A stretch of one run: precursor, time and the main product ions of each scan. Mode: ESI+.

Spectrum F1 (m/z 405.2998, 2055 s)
Ion m/z	247.091	289.198	99.104	149.010	387.432	141.163	261.166	85.119	265.180	113.155	127.117	293.259	70.998	279.251	275.288	361.398	388.394	359.399	307.326	152.964	345.287	386.458	371.421	341.819	321.299	107.962	181.194	233.179
Int.	100	81	76	56	54	42	37	32	25	23	23	19	18	17	14	11	9	9	8	7	6	5	5	4	4	4	4	4

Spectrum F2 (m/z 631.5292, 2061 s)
Ion m/z	631.529	518.400	519.403	432.339	476.403	433.343	545.469	517.397	544.465	431.336	477.405	475.399	364.277	489.405	462.337	488.402	616.502	558.482	363.274	557.471	463.337	501.407	365.285	615.506	461.338
Int.	100	24	21	11	8	7	5	5	5	4	3	3	2	2	1	1	1	1	1	1	1	1	1	1	1

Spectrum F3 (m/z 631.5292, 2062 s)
Ion m/z	519.485	518.510	432.430	545.661	517.523	334.357	433.416	544.684	476.565	489.580	488.584	462.452	431.365	477.471	613.666	463.422	558.702	520.648	614.855	502.523	364.370	501.459	600.608	612.854	543.774	475.675	546.431	596.848
Int.	100	95	28	17	17	17	15	15	12	11	11	9	8	7	5	4	4	4	3	3	3	3	2	2	2	2	2	2

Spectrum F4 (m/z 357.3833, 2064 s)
Ion m/z	340.400	339.314	296.277	283.172	215.257	287.066	315.113	227.130	228.263	297.021	341.300	317.373	190.962	241.129	291.194	153.126	311.689	102.866	201.127	257.063	213.122	299.091	231.107	254.193	316.295	149.167	321.349	133.016
Int.	100	46	17	16	13	10	10	9	8	8	7	7	6	6	4	4	4	4	4	4	3	3	3	3	3	2	2	2

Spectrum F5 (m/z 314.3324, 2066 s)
Ion m/z	296.285	254.165	279.174	154.135	84.102	297.292	115.149	271.769	272.780	236.134	180.207	125.000	156.111	263.185	213.192	284.268	224.135	162.985	131.107
Int.	100	38	24	13	11	11	9	8	8	7	7	7	7	6	6	6	6	4	4

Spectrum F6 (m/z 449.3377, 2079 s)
Ion m/z	431.419	440.693	347.378	403.448	432.437	349.320	207.209	393.128	407.386	233.264	255.177	364.062	421.493	413.290	433.178	389.175	287.361	417.429	323.357	289.155	165.171	390.010	396.359	235.272	305.335	210.233	404.493	372.894
Int.	100	14	12	9	9	9	9	8	7	7	6	6	6	5	5	5	5	5	4	4	4	4	4	3	3	3	3	3

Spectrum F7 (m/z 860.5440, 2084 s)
Ion m/z	801.783	842.648	786.683	675.805	834.365	843.972	661.670	618.731	308.308	825.650	187.067	737.676	683.501	773.584	800.355	215.134	759.674	343.161	462.270	810.591	401.414	851.116	824.875	775.563	514.592	554.339	677.583	681.781
Int.	100	80	62	48	36	35	33	30	28	28	27	25	22	22	21	21	20	17	17	16	15	14	13	13	13	11	11	10

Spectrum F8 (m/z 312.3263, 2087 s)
Ion m/z	294.266	270.282	295.274	185.147	242.258	214.235	109.048	271.081	200.240	257.195	213.178	243.160	252.153	228.115	151.079	154.098	253.037	255.079	209.121	183.000	136.130	184.089	225.923	85.039	81.043
Int.	100	16	16	10	9	9	8	8	7	7	7	6	6	5	5	4	4	4	3	3	3	3	3	2	2

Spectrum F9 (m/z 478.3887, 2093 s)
Ion m/z	461.448	460.502	144.973	459.666	163.017	127.029	457.435	442.667	462.438	436.369	366.368	418.325	373.412	432.488	109.077	219.120	404.479	433.428	393.690	422.465	391.936	180.170	450.497	301.275	323.297	445.483	250.315	435.670
Int.	100	43	18	15	14	11	9	8	7	7	6	6	6	5	5	5	5	5	5	4	4	4	4	3	3	3	3	3

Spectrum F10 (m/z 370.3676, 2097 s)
Ion m/z	352.358	370.370	314.342	110.097	95.085	109.101	97.101	195.035	106.086	111.117	123.117	265.807	107.947	128.954
Int.	100	71	23	9	8	7	5	5	5	4	4	3	3	3

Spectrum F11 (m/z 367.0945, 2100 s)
Ion m/z	349.395	309.103	191.236	123.130	311.160	165.114	307.317	340.245	283.017	297.286	149.138	207.187	339.421	85.112	97.098	109.138	254.274	159.101	167.151	227.225	139.118	321.303	193.114	289.356	121.148	279.216	181.174	107.036
Int.	100	42	23	15	14	12	12	11	10	8	8	8	8	8	8	7	7	7	7	7	6	6	6	6	4	4	4	4

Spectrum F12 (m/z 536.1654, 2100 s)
Ion m/z	281.051	299.061	149.045	344.976	104.107	326.965	184.073	415.037	221.084	341.016	167.055	181.026	223.063	147.066	359.025	339.914	122.934	367.172	487.513	336.228	362.885	289.893
Int.	100	92	81	41	24	20	19	18	17	15	13	10	10	9	9	8	7	7	7	6	6	5

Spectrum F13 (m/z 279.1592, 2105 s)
Ion m/z	149.023
Int.	100

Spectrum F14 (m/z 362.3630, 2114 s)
Ion m/z	345.397	270.307	344.389	240.250	175.187	281.023	250.188	284.196	239.121	162.996	261.215	225.031	164.023	186.027	317.091	306.257	307.117	138.091	251.026	167.999	326.011	241.970	277.967	271.215	176.824	181.104	298.224	243.144
Int.	100	91	50	32	29	24	22	20	17	16	15	14	14	13	13	13	12	10	9	9	8	8	8	7	6	6	5	5

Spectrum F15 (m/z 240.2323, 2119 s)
Ion m/z	222.201	223.280	199.852	212.166	86.039	97.003	181.920	151.172	149.082	184.175	195.116	136.081	224.052	103.078	150.122	181.111	123.151	180.100
Int.	100	36	30	18	17	15	14	14	8	7	7	6	6	6	5	5	5	5

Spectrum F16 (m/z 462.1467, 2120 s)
Ion m/z	445.156	446.335	444.438	231.126	232.131	402.400	368.768	135.025	265.864	401.203	244.268
Int.	100	17	16	15	9	7	4	3	2	2	2

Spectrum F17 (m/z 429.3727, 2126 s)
Ion m/z	411.397	393.471	412.457	341.164	373.253	319.018	303.327	359.166	257.309	312.329	371.100	175.065	329.384	253.234	342.085	271.305	109.076	149.175	191.166	219.951	235.234	187.222	301.194	209.043	223.175	395.286	123.071	159.171
Int.	100	45	25	20	16	15	15	12	7	6	6	6	5	5	4	4	4	4	4	3	3	3	3	3	3	3	3	3

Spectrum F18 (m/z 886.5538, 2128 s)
Ion m/z	669.600	441.392	283.316	641.434	509.357	485.375	702.040	469.491	483.439	241.295	255.289	626.595	868.977	827.644	801.724	869.915	515.436	785.853	799.836	369.381	387.666	769.685	229.133	621.160	569.401	826.855	611.938	510.116
Int.	100	75	70	56	31	28	20	18	18	15	14	12	11	11	10	10	9	9	8	7	6	6	5	5	5	4	4	4

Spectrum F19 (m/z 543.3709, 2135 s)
Ion m/z	526.521	508.436	525.507	496.470	483.432	485.368	524.777	498.526	469.206	487.493	458.373	357.941	423.384	499.538	371.294	439.223	500.382	353.417	484.250	232.169	479.509	462.438	325.307	529.433	410.506	139.999	396.428	271.970
Int.	100	94	88	50	36	21	17	15	14	14	13	12	12	11	10	10	10	10	10	10	9	9	9	8	8	8	8	8

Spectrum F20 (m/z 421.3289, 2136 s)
Ion m/z	403.393	376.371	361.290	404.359	385.314	281.309	363.013	351.411	379.293	127.123	309.108	314.116	294.195	183.091	195.138	221.213	193.190	337.905	337.148	347.298	148.957	295.310	243.276	239.107	151.171	345.291	253.181	133.144
Int.	100	45	24	19	14	14	12	12	10	9	8	7	7	6	6	6	5	5	5	5	5	5	5	4	4	4	4	4

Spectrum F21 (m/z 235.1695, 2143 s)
Ion m/z	118.075	179.056	217.242	174.919	207.203	173.193	193.106	81.086	113.057	151.026	193.768	135.052	179.781	153.112
Int.	100	28	24	8	7	6	6	4	4	3	3	3	3	2

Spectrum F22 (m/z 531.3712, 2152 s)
Ion m/z	513.661	471.398	503.604	363.259	475.493	514.580	417.461	499.937	489.470	512.614	271.227	472.322	486.468	179.195	140.073	264.193	323.258	219.862	141.078	487.352	393.399	443.485	301.355	276.194	409.319	355.401	273.274	253.275
Int.	100	46	40	39	38	29	28	26	22	21	20	14	14	14	14	14	11	10	10	8	8	8	8	8	7	7	7	7

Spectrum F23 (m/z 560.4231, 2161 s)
Ion m/z	542.467	473.314	543.473	515.537	500.329	541.519	255.270	448.386	502.460	431.521	499.314	396.936	287.154	480.444	503.733	475.268	309.367	295.173	525.635	442.443	413.425	400.338	476.483	311.365	524.560	548.202	398.107	441.252
Int.	100	96	63	27	27	25	17	17	17	16	15	14	14	13	10	10	10	9	9	9	9	8	8	8	8	8	7	7

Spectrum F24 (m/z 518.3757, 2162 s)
Ion m/z	417.256	361.193	473.318
Int.	100	64	48

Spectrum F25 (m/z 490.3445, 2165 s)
Ion m/z	472.489	473.448	483.277	459.831	448.388	474.540	379.291	456.483	413.494	191.028	390.434	357.720	455.410	353.190	304.863	278.996	378.218	229.023	433.267	333.338	427.267	405.185	296.200	441.384	449.209	164.002	147.037	432.189
Int.	100	55	15	14	13	12	11	10	10	8	8	8	8	7	7	7	7	6	6	6	6	6	5	5	4	4	4	4

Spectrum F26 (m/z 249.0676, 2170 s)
Ion m/z	132.019	231.248	176.120	118.135	161.046	179.132	203.096	151.108	207.184
Int.	100	16	15	12	7	5	4	3	2

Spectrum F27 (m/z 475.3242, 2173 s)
Ion m/z	363.199	362.196	419.262	361.192	306.133	307.136	418.259	305.130	475.323
Int.	100	67	31	12	12	11	9	4	4

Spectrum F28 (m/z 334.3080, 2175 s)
Ion m/z	247.310	208.130	250.234	194.182	317.354	108.963	128.861	81.013	95.054
Int.	100	47	41	37	36	21	20	19	18

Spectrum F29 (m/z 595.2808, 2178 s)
Ion m/z	578.385	322.154	239.264	577.746	535.495	576.971	576.115	586.764	553.541	312.384	516.417	253.312	311.292	137.138	539.502	558.783
Int.	100	51	41	39	10	8	6	5	4	3	3	3	2	2	2	2

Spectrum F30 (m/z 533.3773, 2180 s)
Ion m/z	473.564	515.510	474.412	459.530	434.486	516.532	407.480	351.300	460.519	477.046	524.235	421.697	491.463	370.734	128.966	448.187	489.431	417.456	497.851	454.549	310.284	273.310	462.392	453.459	253.280	431.456	427.392	331.394
Int.	100	39	21	19	8	6	6	5	4	4	4	3	3	3	3	3	3	3	3	3	3	3	2	2	2	2	2	2

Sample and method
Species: Homo sapiens
Acquired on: LTQ Orbitrap Velos
Run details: method: lipidomics LC-MS/MS, positive mode, HSS T3, LTQ Orbitrap Velos; treatment: icMERS-CoV infection; time: 12 h; material: primary lung fibroblasts
Dataset: Primary human fibroblasts lipidome response to an icMERS coronavirus
